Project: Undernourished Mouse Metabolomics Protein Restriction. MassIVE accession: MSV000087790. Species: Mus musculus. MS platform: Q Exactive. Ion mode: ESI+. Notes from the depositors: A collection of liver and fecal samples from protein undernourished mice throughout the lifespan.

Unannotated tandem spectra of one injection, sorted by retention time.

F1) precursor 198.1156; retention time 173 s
55.0553 8
58.0663 3
67.0553 30
69.0709 3
74.0248 9
76.0404 55
79.0555 5
81.0710 27
93.0715 7
95.0869 100
123.0821 12
152.1091 27
198.1153 14

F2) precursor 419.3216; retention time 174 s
57.0709 49
70.0662 5
71.0866 100
72.0819 5
85.1024 53
86.0975 14
127.1500 6
149.0255 84
173.1308 4
201.1264 3

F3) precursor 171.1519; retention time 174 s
55.0553 27
69.0709 5
72.0454 100
72.0818 4
79.0552 4
83.0866 37
86.0975 5
89.0721 80
89.9411 9
97.1025 3
107.0503 4
107.9516 4
111.0455 5
130.9683 10
148.9787 15
153.0938 4
161.8532 3
171.1515 95

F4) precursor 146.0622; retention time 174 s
58.0661 4
72.0818 42
84.0817 3
86.0975 10
91.0555 15
100.1133 9
112.1136 11
118.0667 100
128.0726 8
129.1404 4
146.0620 60

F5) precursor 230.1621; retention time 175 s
68.0764 4
69.0709 12
70.0663 100
71.0634 6
71.0696 48
72.0820 8
73.0974 3
75.9290 4
82.0607 4
86.0978 94
87.0958 7
87.1010 52
116.0725 83
117.0759 64
142.0885 4
230.1616 47

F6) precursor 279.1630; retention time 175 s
57.0709 6
70.0663 12
81.0712 3
86.0614 13
91.0556 5
103.0559 3
116.0725 28
119.0511 4
120.0827 60
121.0304 4
132.0677 47
136.0779 28
149.0257 100
201.0496 13
219.0603 16

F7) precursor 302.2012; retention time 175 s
62.0610 6
72.0817 3
81.0709 16
84.0819 12
86.0609 3
86.0974 11
102.0927 100
123.1185 22
128.1085 4
132.0671 12
143.1197 3
302.2000 54

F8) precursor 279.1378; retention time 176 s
57.0708 6
70.0660 13
86.0610 15
91.0552 6
116.0720 25
119.0507 6
120.0823 56
121.0296 6
132.0672 45
136.0775 27
149.0252 100
201.0490 10
219.0600 15
279.1369 14

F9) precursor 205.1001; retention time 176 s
118.0670 42
132.0829 10
142.0677 4
143.0753 5
144.0831 19
146.0624 96
159.0943 9
170.0628 7
188.0736 100

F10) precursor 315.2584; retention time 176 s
55.0554 17
57.0709 7
67.0554 14
69.0711 46
79.0555 20
81.0714 32
86.0978 7
93.0714 33
95.0871 20
97.0663 14
97.1026 13
107.0870 9
111.1189 10
121.1030 69
139.1140 75
149.0983 10
203.1310 100
259.1944 44

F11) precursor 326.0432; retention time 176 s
68.9266 5
70.0664 8
84.0821 6
185.0288 6
188.0182 12
232.0325 15
233.0409 42
234.0466 8
246.0485 35
260.0280 20
261.0354 22
264.0069 9
279.0302 9
279.9992 12
308.0317 54
326.0426 100

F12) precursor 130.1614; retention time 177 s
57.0710 5
74.0247 10
74.0975 8
84.0456 5
84.0819 3
86.0975 2
88.1133 59
89.9409 2
130.1610 100
